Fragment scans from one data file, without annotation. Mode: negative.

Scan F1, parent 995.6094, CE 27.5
strong (>30%): 279.2325 476.2776
medium (5-30%): 78.9590 280.2360
weak (<5%): 140.0117 152.9958 171.0062 214.0484 477.2805

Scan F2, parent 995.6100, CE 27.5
strong (>30%): 78.9590 279.2326 476.2778
medium (5-30%): 152.9957 171.0063 196.0378 477.2817
weak (<5%): 96.9696 140.0119 280.2354 402.2412

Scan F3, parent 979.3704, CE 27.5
strong (>30%): 96.9600 467.1584
medium (5-30%): 468.1621
weak (<5%): 79.9573 95.9523 138.9705 177.0403 241.0020 256.9970 465.1431 466.1462

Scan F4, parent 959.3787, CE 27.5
strong (>30%): 96.9600 451.1637
medium (5-30%): 452.1671
weak (<5%): 79.9573 95.9523 138.9708 241.0019 256.9970

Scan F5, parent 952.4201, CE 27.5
strong (>30%): 96.9600 449.1480
medium (5-30%): 450.1512
weak (<5%): 79.9573 95.9523 138.9706 177.0403 198.9916 241.0021 256.9968 451.1629

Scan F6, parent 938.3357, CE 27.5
strong (>30%): 96.9601
weak (<5%): 79.9573 840.3688

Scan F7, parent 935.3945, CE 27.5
strong (>30%): 96.9600
weak (<5%): 79.9573

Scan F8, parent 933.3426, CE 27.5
strong (>30%): 96.9601
weak (<5%): 72.9930 75.0087 79.9573 85.0294 675.3752 733.3815 791.3857 835.3753 873.3220

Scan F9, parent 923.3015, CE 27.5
strong (>30%): 284.0324 299.0558
medium (5-30%): 110.0009 165.9905 212.0478 300.0593 623.2391
weak (<5%): 65.0032 72.9929 75.0086 85.0295 113.0243 136.9880 137.9958 187.0398 200.0477 214.0268 285.0357 297.1125 460.1761 624.2424 793.4385

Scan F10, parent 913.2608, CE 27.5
strong (>30%): 166.0270 181.0504 417.1550
medium (5-30%): 137.0243 151.0036 387.1081 402.1312 418.1586
weak (<5%): 96.9599 109.0296 123.0088 149.0240 151.0399 152.0109 152.0477 167.0334 177.0197 182.0539 359.1127 603.2080

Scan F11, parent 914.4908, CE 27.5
strong (>30%): 763.4266
medium (5-30%): 455.3525 764.4299
weak (<5%): 71.0138 72.9931 75.0087 83.0140 85.0295 89.0244 95.0138 96.9602 99.0087 111.0087 113.0244 139.0038 150.0559 483.3453 551.3746 569.3807

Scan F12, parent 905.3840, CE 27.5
strong (>30%): 96.9601
weak (<5%): 79.9574

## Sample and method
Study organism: Bassia scoparia
Mass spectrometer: Q Exactive
Title: Reference metabolome of Bassia scoparia, several tissues, redundant spectra removed
